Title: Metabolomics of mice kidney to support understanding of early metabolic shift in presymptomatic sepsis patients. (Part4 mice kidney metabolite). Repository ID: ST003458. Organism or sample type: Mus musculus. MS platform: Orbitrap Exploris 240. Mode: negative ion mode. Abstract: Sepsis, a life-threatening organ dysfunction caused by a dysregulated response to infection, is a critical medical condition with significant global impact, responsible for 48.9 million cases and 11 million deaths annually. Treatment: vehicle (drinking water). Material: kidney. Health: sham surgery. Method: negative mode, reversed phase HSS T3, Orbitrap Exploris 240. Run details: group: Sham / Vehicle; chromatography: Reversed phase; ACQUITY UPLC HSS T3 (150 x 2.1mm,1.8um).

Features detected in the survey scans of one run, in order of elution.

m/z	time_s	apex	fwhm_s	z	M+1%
332.992	336	3.9e4	4	-	-
376.981	336	2.0e5	3	-	-
382.006	336	1.4e5	3	-	-
324.913	336	1.0e5	4	-	-
422.987	336	9.7e4	3	-	-
326.911	336	9.1e4	3	-	-
371.977	336	9.0e4	3	-	-
466.242	336	7.2e4	3	-	-
311.943	336	5.0e4	3	-	-
641.376	336	4.9e4	3	-	-
244.947	336	4.1e4	4	-	-
158.908	337	7.0e4	6	-	-
286.177	337	6.0e4	2	-	-
258.146	338	1.5e5	3	-	-
231.871	338	9.6e4	12	-	-
236.930	338	6.6e4	12	-	-
229.874	338	2.6e5	12	-	-
256.955	338	1.0e5	13	-	-
248.887	338	8.3e4	12	-	-
325.990	338	7.4e4	2	-	-
336.018	338	5.6e4	3	-	-
346.047	338	5.4e4	2	-	-
153.913	338	5.0e4	11	-	-
316.151	338	4.3e4	3	-	-
207.976	338	4.1e4	13	-	-
141.868	338	4.0e4	12	-	-
242.887	338	4.0e4	10	-	-
327.986	338	3.9e4	3	-	-
267.848	338	3.9e4	11	-	-
219.845	339	2.8e5	11	-	-
168.836	339	1.1e5	36	-	-
255.822	339	1.0e5	11	-	-
189.858	339	9.7e4	34	-	-
223.902	339	7.4e4	12	-	-
199.899	339	6.8e4	12	-	-
189.870	339	5.8e4	10	-	-
686.348	339	5.5e4	3	-	-
174.829	339	4.4e4	34	-	-
354.144	339	3.9e4	3	-	-
293.114	340	8.5e4	3	-	-
275.880	340	5.3e4	11	-	-
210.950	340	4.0e4	99	-	-
170.833	340	1.7e5	38	-	-
239.053	340	1.1e5	5	-	-
257.913	340	7.4e4	12	-	-
424.057	340	6.7e4	3	-	-
414.029	340	5.3e4	3	-	-
317.125	340	4.2e4	2	-	-
404.000	341	6.3e4	3	-	-
344.182	341	4.0e4	5	-	-
187.109	342	2.9e5	3	-	-
306.008	342	1.4e5	3	-	-
316.036	342	1.2e5	3	-	-
341.984	342	1.1e5	3	-	-
375.188	342	6.9e4	2	-	-
343.981	342	6.8e4	3	-	-
308.005	342	5.7e4	3	-	-
172.830	343	9.3e4	45	-	-
179.936	343	4.5e4	34	-	-
371.193	343	4.3e4	3	-	-
257.819	343	9.6e4	11	-	-
511.793	343	8.2e4	12	-	-
213.873	343	5.9e4	11	-	-
435.236	343	5.9e4	3	-	-
123.878	343	5.8e4	12	-	-
279.906	343	5.7e4	12	-	-
252.916	343	5.6e4	12	-	-
169.925	343	4.5e4	12	-	-
332.183	343	4.4e4	3	-	-
221.842	344	2.0e5	11	-	-
209.834	344	1.3e5	11	-	-
231.135	344	1.1e5	3	-	-
346.162	344	1.1e5	3	-	-
201.889	344	1.0e5	10	-	-
187.873	344	7.3e4	12	-	-
199.805	344	7.1e4	12	-	-
91.912	344	6.7e4	12	-	-
283.856	344	5.1e4	5	-	-
541.263	344	5.0e4	3	-	-
316.188	344	4.5e4	4	-	-
656.715	344	4.3e4	11	1	36
143.884	344	4.0e4	12	-	-
122.894	344	4.0e4	11	-	-
185.884	344	3.9e4	11	-	-
163.847	345	1.5e5	11	-	-
167.928	345	1.5e5	12	-	-
161.850	345	1.5e5	10	-	-
197.808	345	1.3e5	12	-	-
129.867	345	1.0e5	12	-	-
238.875	345	9.8e4	11	-	-
195.811	345	9.8e4	12	-	-
148.879	345	8.7e4	12	-	-
228.846	345	7.8e4	6	-	-
465.787	345	7.3e4	13	-	-
133.907	345	7.2e4	12	-	-
131.035	345	6.2e4	3	-	-
203.886	345	6.1e4	6	-	-
165.844	345	5.3e4	10	-	-
234.924	345	5.1e4	12	-	-
289.934	345	4.4e4	10	-	-
